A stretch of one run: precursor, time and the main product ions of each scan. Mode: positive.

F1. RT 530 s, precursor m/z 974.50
m/e:
971.375,972.380,971.598,972.603,950.607,964.448,949.616,951.595,806.298,789.271,952.585,965.448,932.614,957.544,951.918,952.260,602.204,807.301
int:
100,52,51,34,11,8,8,8,7,6,6,6,4,4,4,4,4,3

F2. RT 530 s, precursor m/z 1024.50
m/e:
1009.329,1015.400,1010.325,1016.398,1011.323,1008.664,1005.586,1021.615,1006.093,1001.600,1005.097,1007.657,1017.602,1013.577,949.609,1010.613,1015.604,1017.385,1009.611,1016.619,1002.568,1012.332,1003.586,1020.616,1004.587,1012.583,989.605,1014.583,1002.398,1011.606,1007.092,1016.249,1006.591,989.278
int:
100,78,54,49,38,14,14,13,13,12,12,11,11,10,10,10,10,10,10,10,10,9,9,8,8,8,8,8,8,8,8,7,7,7

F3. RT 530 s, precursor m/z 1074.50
m/e:
1060.680,1061.678,1053.276,1053.018,1053.518,1051.485,1062.684,1052.771,1053.781,1054.603,1050.468,1054.281,1054.026,1063.276,1042.653,1062.992,1064.294,1071.458,1059.285,1063.522,1052.489,1063.634,1057.657,1059.005,1053.370,1068.631,1069.291,1070.636,1052.631,1043.667,1070.435,1053.962,1061.136,1066.635,1056.970,1069.626
int:
100,66,65,64,56,41,30,30,29,25,22,20,20,19,18,16,15,14,14,14,14,13,13,12,12,12,11,11,11,11,10,10,10,10,10,10

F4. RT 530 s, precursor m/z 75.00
m/e:
59.050,69.044,60.049,53.003,61.039,56.051,53.035,65.038,54.000,61.028,57.062,58.067,70.065
int:
100,39,11,11,9,7,6,6,6,5,4,4,4

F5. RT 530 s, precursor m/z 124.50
m/e:
118.085,58.064,59.048,59.070,77.037,73.064,70.063,93.058,121.028,65.038,72.079,91.054,55.053,79.052,120.054,115.056,114.066,108.079,109.008,80.048,122.094,84.956,94.041,69.070,60.043,103.054,84.082,84.042,61.053,112.891,107.063,53.036,56.051,119.067
int:
100,62,26,18,17,17,16,14,12,12,10,9,9,8,7,7,6,6,6,5,5,5,5,5,5,4,4,4,4,4,4,3,3,3

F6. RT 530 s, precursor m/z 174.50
m/e:
149.023,162.113,155.110,157.091,151.108,133.068,143.083,163.042,134.061,105.071,121.028,93.064,170.097,84.080,141.075,136.046,150.028,67.053,120.081,166.089,161.100,84.961,69.069,91.054,163.123,159.078,123.117,152.072,121.076,171.152,103.051,109.102,77.040,118.070,55.054,135.046
int:
100,82,45,41,39,36,36,35,34,34,32,32,30,28,28,27,27,27,27,26,26,25,25,24,24,24,23,23,23,22,22,22,21,20,20,20

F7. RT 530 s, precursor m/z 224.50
m/e:
205.159,149.023,120.081,159.066,219.176,165.055,220.181,177.054,215.112,177.123,214.091,141.002,206.165,121.068,91.055,173.081,208.129,145.104,191.114,151.109,69.071,143.087,155.109,207.172,158.026,211.171,207.037,133.095,147.080,192.098,93.069,161.093,202.098,179.117,203.147,155.074
int:
100,96,39,37,37,37,32,30,21,20,19,19,18,17,17,17,17,17,16,15,14,14,14,14,13,13,13,13,13,12,12,12,12,12,12,12

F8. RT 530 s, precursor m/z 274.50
m/e:
149.024,260.187,85.027,150.028,205.086,201.111,261.194,121.028
int:
100,23,11,10,9,5,4,4

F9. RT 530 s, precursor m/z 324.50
m/e:
133.085,89.060,318.196,120.080,177.114,313.157,301.136,321.132,221.142,318.695,124.078,257.088,243.154,112.897,309.197,152.067,283.117,317.114,307.254,305.179,195.046,265.182,86.058,199.123,146.097,307.116,98.984,147.110,265.159,197.926,303.133,235.113,114.892,121.082,180.138,163.072
int:
100,91,76,53,43,38,32,30,27,24,24,24,23,22,19,18,18,17,17,16,16,16,16,16,16,16,15,15,15,14,14,14,13,13,13,13

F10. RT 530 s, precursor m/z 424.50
m/e:
410.770,411.273,86.061,419.777,255.160,198.139,310.215,411.772,241.166,261.158,242.153,420.278,287.175,283.191,421.242,297.685,176.108,399.258,150.091,235.144,313.191,225.164,124.074,202.122,368.243,420.776,422.251,407.224,298.187,421.762,283.692,138.089,209.126,295.104,207.033,228.139
int:
100,63,40,39,36,31,27,24,24,21,21,20,20,19,18,17,15,15,13,12,11,10,10,10,9,9,9,9,9,9,9,8,7,7,7,7

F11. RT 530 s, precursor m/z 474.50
m/e:
466.308,466.809,296.201,467.310,296.703,255.160,310.697,254.176,86.060,268.168,211.146,297.688,261.158,287.177,242.153,457.273,341.016,311.199,235.146,423.783,336.234,372.230,459.293,424.277,120.081,346.211,445.125,176.106,166.086,313.191,429.093,307.192,202.125,221.087,467.814
int:
100,76,73,32,32,31,30,29,25,24,20,19,19,17,16,15,15,14,12,12,10,10,10,9,9,9,9,9,9,8,8,8,7,7,7

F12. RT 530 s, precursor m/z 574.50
m/e:
541.302,571.253,147.046,191.073,542.309,572.257,550.325,364.741,235.098,145.068,148.047,551.329,555.282,322.214,543.306,497.279,189.094,279.123,365.243,499.256,570.360,552.827,366.228,379.236,564.353,560.811,498.280,561.313,322.717,552.328,103.020,553.328,310.694,323.704,192.073,149.045
int:
100,84,72,39,39,27,25,21,21,20,18,18,18,17,16,14,13,13,13,12,10,10,10,10,9,9,9,9,9,9,9,8,8,8,8,7

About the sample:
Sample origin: Homo sapiens
MS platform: TripleTOF 5600+
Sample: clinical group: NASH without carcinoma; material: serum; method: SWATH positive mode
Data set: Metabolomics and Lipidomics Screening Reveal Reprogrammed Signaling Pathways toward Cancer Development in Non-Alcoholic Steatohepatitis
